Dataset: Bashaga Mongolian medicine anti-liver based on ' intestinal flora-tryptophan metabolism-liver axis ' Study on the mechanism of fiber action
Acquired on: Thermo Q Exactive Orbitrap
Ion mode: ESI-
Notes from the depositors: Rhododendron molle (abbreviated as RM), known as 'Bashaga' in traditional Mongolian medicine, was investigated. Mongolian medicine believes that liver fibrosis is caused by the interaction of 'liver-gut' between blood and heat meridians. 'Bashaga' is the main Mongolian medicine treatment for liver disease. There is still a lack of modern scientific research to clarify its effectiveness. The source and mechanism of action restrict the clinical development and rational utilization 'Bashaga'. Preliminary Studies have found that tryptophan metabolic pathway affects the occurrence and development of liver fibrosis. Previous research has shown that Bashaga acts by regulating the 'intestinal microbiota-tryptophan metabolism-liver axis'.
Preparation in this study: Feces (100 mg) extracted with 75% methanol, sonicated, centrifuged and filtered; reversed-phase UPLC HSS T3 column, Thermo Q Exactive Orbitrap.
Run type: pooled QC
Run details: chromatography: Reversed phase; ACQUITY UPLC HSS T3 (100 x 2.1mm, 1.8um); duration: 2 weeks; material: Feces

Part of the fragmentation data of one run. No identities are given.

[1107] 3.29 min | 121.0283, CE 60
very strong (over 60%): m/z 121.0280
strong (25 to 60%): m/z 51.3671	51.3793	55.3933	61.7496	76.3415	76.5498	95.1823	96.9562	112.7016	115.2643

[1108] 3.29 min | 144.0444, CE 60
very strong (over 60%): m/z 116.0493	144.0443
medium (5 to 25%): m/z 117.0525

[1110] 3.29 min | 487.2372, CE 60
very strong (over 60%): m/z 80.9638
medium (5 to 25%): m/z 61.9868	79.9560
weak (up to 5%): m/z 379.1478

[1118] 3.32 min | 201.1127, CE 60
very strong (over 60%): m/z 57.0331
strong (25 to 60%): m/z 76.8621	82.5854	90.6555	109.8290	174.5252

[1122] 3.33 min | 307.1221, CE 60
very strong (over 60%): m/z 79.9559
strong (25 to 60%): m/z 80.9638
weak (up to 5%): m/z 96.9588

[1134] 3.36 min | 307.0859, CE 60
very strong (over 60%): m/z 79.9561	80.9639
medium (5 to 25%): m/z 96.9586	182.0947
weak (up to 5%): m/z 66.0796

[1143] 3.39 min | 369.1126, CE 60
very strong (over 60%): m/z 79.9560
strong (25 to 60%): m/z 80.9638
medium (5 to 25%): m/z 136.0755
weak (up to 5%): m/z 61.9868	122.0597	200.0381

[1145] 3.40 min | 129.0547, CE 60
very strong (over 60%): m/z 50.9052	63.8986	64.9258	66.2028	75.3546	85.6281	92.3430	100.8407	119.5576

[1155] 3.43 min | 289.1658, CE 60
very strong (over 60%): m/z 79.9559	96.9587
medium (5 to 25%): m/z 59.0124	71.0485	80.9637	144.0443	273.0598
weak (up to 5%): m/z 57.0332	67.8919	87.0983	163.0878

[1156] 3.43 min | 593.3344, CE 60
very strong (over 60%): m/z 59.0124
strong (25 to 60%): m/z 94.0647	120.0805	124.0755	134.0965
medium (5 to 25%): m/z 61.9869	79.9562	80.9636	95.0364	96.0805	96.9584	106.0648	280.8063	354.7777	493.9306	520.8336	578.9985

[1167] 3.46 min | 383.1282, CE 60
very strong (over 60%): m/z 80.9637
strong (25 to 60%): m/z 61.9869	79.9560
medium (5 to 25%): m/z 96.9590	109.0520	124.0755
weak (up to 5%): m/z 80.0486	95.0365	95.0484	107.0069	251.8015	310.7513	334.9576

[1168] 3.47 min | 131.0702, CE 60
very strong (over 60%): m/z 69.0332	85.0645
medium (5 to 25%): m/z 131.0704
weak (up to 5%): m/z 83.0492	104.8506	118.0225

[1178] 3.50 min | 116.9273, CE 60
very strong (over 60%): m/z 99.9244
medium (5 to 25%): m/z 100.9246	116.9272

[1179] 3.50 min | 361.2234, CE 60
very strong (over 60%): m/z 79.9558	80.9638
medium (5 to 25%): m/z 57.0332	59.0123	61.9870	73.0279	80.9377	91.9417	95.9280	96.9585	135.0438	238.9349	262.8734

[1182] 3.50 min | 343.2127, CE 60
very strong (over 60%): m/z 79.9557	80.9637
strong (25 to 60%): m/z 83.0489
medium (5 to 25%): m/z 57.0329	66.0686	69.0333	331.0789	337.8383

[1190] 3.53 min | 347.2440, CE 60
very strong (over 60%): m/z 61.9869	79.9559	80.9637
strong (25 to 60%): m/z 59.0123	96.9586
medium (5 to 25%): m/z 58.0045	73.9881

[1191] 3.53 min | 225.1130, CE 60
very strong (over 60%): m/z 59.0123	61.9868	104.9268
strong (25 to 60%): m/z 79.9558

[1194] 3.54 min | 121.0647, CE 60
very strong (over 60%): m/z 92.0253	93.0331	108.0202	119.0491
strong (25 to 60%): m/z 91.0177	95.0122	121.0647
medium (5 to 25%): m/z 65.0383

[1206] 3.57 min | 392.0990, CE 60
very strong (over 60%): m/z 61.9869
medium (5 to 25%): m/z 79.9559	80.9638

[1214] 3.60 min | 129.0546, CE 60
very strong (over 60%): m/z 92.3412
strong (25 to 60%): m/z 51.1561	51.2537	77.4622	78.2981	118.2050

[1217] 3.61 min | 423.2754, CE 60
very strong (over 60%): m/z 59.0124	80.9637
strong (25 to 60%): m/z 61.9869	79.9557
medium (5 to 25%): m/z 96.9586	115.9727	124.0739	190.9074

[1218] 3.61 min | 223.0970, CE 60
very strong (over 60%): m/z 79.9558
strong (25 to 60%): m/z 81.0331
medium (5 to 25%): m/z 76.9031	115.9709	137.0956

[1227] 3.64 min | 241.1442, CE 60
very strong (over 60%): m/z 103.9188
strong (25 to 60%): m/z 61.9869
medium (5 to 25%): m/z 57.0330

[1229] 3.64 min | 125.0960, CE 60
very strong (over 60%): m/z 92.3450
strong (25 to 60%): m/z 51.7959	56.8817	67.9614	94.9608

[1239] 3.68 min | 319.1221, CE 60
very strong (over 60%): m/z 80.9637
strong (25 to 60%): m/z 79.9558
medium (5 to 25%): m/z 59.0123	60.0761	90.0259	122.0604

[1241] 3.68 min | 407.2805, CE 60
very strong (over 60%): m/z 61.9871
strong (25 to 60%): m/z 79.9561	80.9637
medium (5 to 25%): m/z 55.0427	65.0507	95.0124	226.0947

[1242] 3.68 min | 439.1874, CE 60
very strong (over 60%): m/z 61.9870	134.0361	135.0442
medium (5 to 25%): m/z 69.0737	79.9557	80.9636	112.1388	132.0198	133.0285

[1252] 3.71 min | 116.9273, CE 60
very strong (over 60%): m/z 99.9244
medium (5 to 25%): m/z 100.9245	116.9273

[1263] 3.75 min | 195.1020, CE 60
very strong (over 60%): m/z 103.9189
strong (25 to 60%): m/z 61.9869
weak (up to 5%): m/z 66.0335

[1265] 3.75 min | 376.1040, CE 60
very strong (over 60%): m/z 61.9869
medium (5 to 25%): m/z 59.0124

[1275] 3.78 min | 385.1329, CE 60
very strong (over 60%): m/z 79.9559
strong (25 to 60%): m/z 80.9638
weak (up to 5%): m/z 55.0801	373.3185

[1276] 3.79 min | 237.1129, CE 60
very strong (over 60%): m/z 79.9555	81.0335	92.3414
strong (25 to 60%): m/z 54.4461	71.6178	73.0329

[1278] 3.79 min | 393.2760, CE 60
very strong (over 60%): m/z 79.9559
weak (up to 5%): m/z 57.0331	80.9635

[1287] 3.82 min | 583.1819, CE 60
very strong (over 60%): m/z 61.9870
medium (5 to 25%): m/z 60.0894	96.9586	171.1635	180.8957	490.2083

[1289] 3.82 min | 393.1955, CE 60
very strong (over 60%): m/z 79.9559
medium (5 to 25%): m/z 80.9637
weak (up to 5%): m/z 162.9984	249.2440

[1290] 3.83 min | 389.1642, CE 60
very strong (over 60%): m/z 80.9638
strong (25 to 60%): m/z 79.9558
medium (5 to 25%): m/z 59.0122	61.9869
weak (up to 5%): m/z 80.9226	199.9789	362.8663

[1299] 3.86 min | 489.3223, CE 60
very strong (over 60%): m/z 61.9870	62.0590	80.9635	96.9588	351.9613	425.3683

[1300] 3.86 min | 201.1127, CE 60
very strong (over 60%): m/z 92.3447
strong (25 to 60%): m/z 59.9219	68.1366	71.0916	92.3397	116.1825	174.5077

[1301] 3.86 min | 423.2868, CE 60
very strong (over 60%): m/z 61.9870	80.9638
strong (25 to 60%): m/z 79.9558	95.0489
medium (5 to 25%): m/z 79.8766	96.9584	97.0945	97.1218	178.9615	259.1230	345.0100	363.7260

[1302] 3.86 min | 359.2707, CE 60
very strong (over 60%): m/z 95.0488
strong (25 to 60%): m/z 61.9870	79.9558	80.9639	93.0332
medium (5 to 25%): m/z 58.0285	94.9282	196.0760

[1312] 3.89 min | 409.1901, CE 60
very strong (over 60%): m/z 80.9638
strong (25 to 60%): m/z 79.9559
medium (5 to 25%): m/z 61.9869
weak (up to 5%): m/z 72.9598	96.9589	140.0981	148.0221	222.0950

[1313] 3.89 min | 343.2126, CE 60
very strong (over 60%): m/z 92.3409
medium (5 to 25%): m/z 51.3339	58.1768	64.4610	121.6575	131.1311	131.6852	137.3273	152.5102	203.2044

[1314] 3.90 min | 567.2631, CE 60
very strong (over 60%): m/z 96.9586
strong (25 to 60%): m/z 79.9558
medium (5 to 25%): m/z 61.9868	64.8985	120.9530	142.0573	492.9869	494.5201	520.8473

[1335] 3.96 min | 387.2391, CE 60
very strong (over 60%): m/z 79.9558
strong (25 to 60%): m/z 151.1421	267.9995	360.7065
medium (5 to 25%): m/z 120.9883	173.1234

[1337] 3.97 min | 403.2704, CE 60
very strong (over 60%): m/z 59.0123
strong (25 to 60%): m/z 79.9556	96.9588
medium (5 to 25%): m/z 85.9104	140.0205

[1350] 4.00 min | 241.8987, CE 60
very strong (over 60%): m/z 103.9189
medium (5 to 25%): m/z 61.9869

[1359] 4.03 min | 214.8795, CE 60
very strong (over 60%): m/z 122.8929
strong (25 to 60%): m/z 61.9869
medium (5 to 25%): m/z 144.0080
weak (up to 5%): m/z 123.8931

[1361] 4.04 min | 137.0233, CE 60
very strong (over 60%): m/z 93.0332
medium (5 to 25%): m/z 65.0382
weak (up to 5%): m/z 94.0364

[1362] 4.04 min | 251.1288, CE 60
very strong (over 60%): m/z 69.7152	77.7568	92.3435	143.7321
strong (25 to 60%): m/z 52.9861	54.9245	75.2961

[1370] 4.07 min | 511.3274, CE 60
very strong (over 60%): m/z 61.9870	96.9587
strong (25 to 60%): m/z 94.0120	130.0705

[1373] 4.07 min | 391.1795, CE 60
very strong (over 60%): m/z 80.9639
strong (25 to 60%): m/z 79.9560
medium (5 to 25%): m/z 61.9869	78.9575	284.1662
weak (up to 5%): m/z 67.0919	118.1200

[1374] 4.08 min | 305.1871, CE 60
very strong (over 60%): m/z 59.0123
medium (5 to 25%): m/z 58.9590	92.9984	154.0025	173.9383

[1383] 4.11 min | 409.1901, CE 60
very strong (over 60%): m/z 80.9638
medium (5 to 25%): m/z 79.9560	96.9587
weak (up to 5%): m/z 61.9870

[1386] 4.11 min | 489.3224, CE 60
very strong (over 60%): m/z 87.0958	111.8879	118.0178	407.1215

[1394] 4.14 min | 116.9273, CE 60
very strong (over 60%): m/z 99.9244
medium (5 to 25%): m/z 100.9244	116.9271
weak (up to 5%): m/z 92.3442

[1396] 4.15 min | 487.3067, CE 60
very strong (over 60%): m/z 96.9586	107.0898
strong (25 to 60%): m/z 61.9867	102.9377	134.9494	162.1866	229.2845

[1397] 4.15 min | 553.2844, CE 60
very strong (over 60%): m/z 79.9559	96.9587
strong (25 to 60%): m/z 95.9509
medium (5 to 25%): m/z 54.0323	59.0124	61.9869	75.9035	80.9637	138.9397

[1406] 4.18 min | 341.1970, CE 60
very strong (over 60%): m/z 51.7603	62.8450	63.3210	88.4221	115.7070	135.3069	199.5729	311.7377

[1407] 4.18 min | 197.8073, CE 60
very strong (over 60%): m/z 162.8382
strong (25 to 60%): m/z 61.9868
medium (5 to 25%): m/z 73.9352	103.9187	160.8409

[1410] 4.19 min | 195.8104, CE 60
very strong (over 60%): m/z 103.9188
medium (5 to 25%): m/z 61.9870	160.8411

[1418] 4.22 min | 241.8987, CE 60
very strong (over 60%): m/z 103.9189
medium (5 to 25%): m/z 61.9870

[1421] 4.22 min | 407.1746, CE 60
very strong (over 60%): m/z 80.9637
weak (up to 5%): m/z 79.9557	228.2307	258.1794

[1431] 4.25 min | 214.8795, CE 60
very strong (over 60%): m/z 122.8929
strong (25 to 60%): m/z 61.9870
medium (5 to 25%): m/z 144.0077

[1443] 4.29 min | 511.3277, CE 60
very strong (over 60%): m/z 61.9867	116.9981	146.1032	269.1740	275.9534	320.9979

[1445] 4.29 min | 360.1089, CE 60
very strong (over 60%): m/z 61.9869

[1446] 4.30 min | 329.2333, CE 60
very strong (over 60%): m/z 57.0333	61.9424	65.0019	79.9561	117.0328	137.0621	228.7485	271.0248	291.7780

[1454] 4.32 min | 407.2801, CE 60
very strong (over 60%): m/z 80.9637
medium (5 to 25%): m/z 77.9089	79.9560	87.9235	137.0517	351.7073	407.2809

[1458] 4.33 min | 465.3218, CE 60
very strong (over 60%): m/z 96.9585
strong (25 to 60%): m/z 78.9575
medium (5 to 25%): m/z 71.0484	79.9558	342.0815

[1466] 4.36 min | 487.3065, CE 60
very strong (over 60%): m/z 96.9587	487.3102
medium (5 to 25%): m/z 58.8613	59.6291	65.5253	67.8452	88.8550	116.7835	188.2747	224.7852

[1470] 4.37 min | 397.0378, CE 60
very strong (over 60%): m/z 107.0488
strong (25 to 60%): m/z 79.9560	96.9581	144.8979	156.9992	270.1522	288.8925	298.1044	391.7322
medium (5 to 25%): m/z 72.0155	126.9231

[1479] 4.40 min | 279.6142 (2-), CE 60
very strong (over 60%): m/z 96.9588
strong (25 to 60%): m/z 79.9559
medium (5 to 25%): m/z 75.8470	92.3402	92.3450	96.8378	105.6606	126.9036	146.0703	147.9304	156.0050	423.8364
weak (up to 5%): m/z 74.2642	74.9869	83.4635	105.0269	119.9880

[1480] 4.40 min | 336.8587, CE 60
very strong (over 60%): m/z 87.9240	237.7675	287.2815	321.0847

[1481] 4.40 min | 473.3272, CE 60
very strong (over 60%): m/z 92.3430	101.9932	153.6829
strong (25 to 60%): m/z 50.6410	50.7827	55.5797	66.6393	144.2367	192.7240

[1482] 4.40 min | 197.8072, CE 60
very strong (over 60%): m/z 162.8379
strong (25 to 60%): m/z 160.8413
medium (5 to 25%): m/z 61.9868	166.0919
weak (up to 5%): m/z 54.9015	101.9490
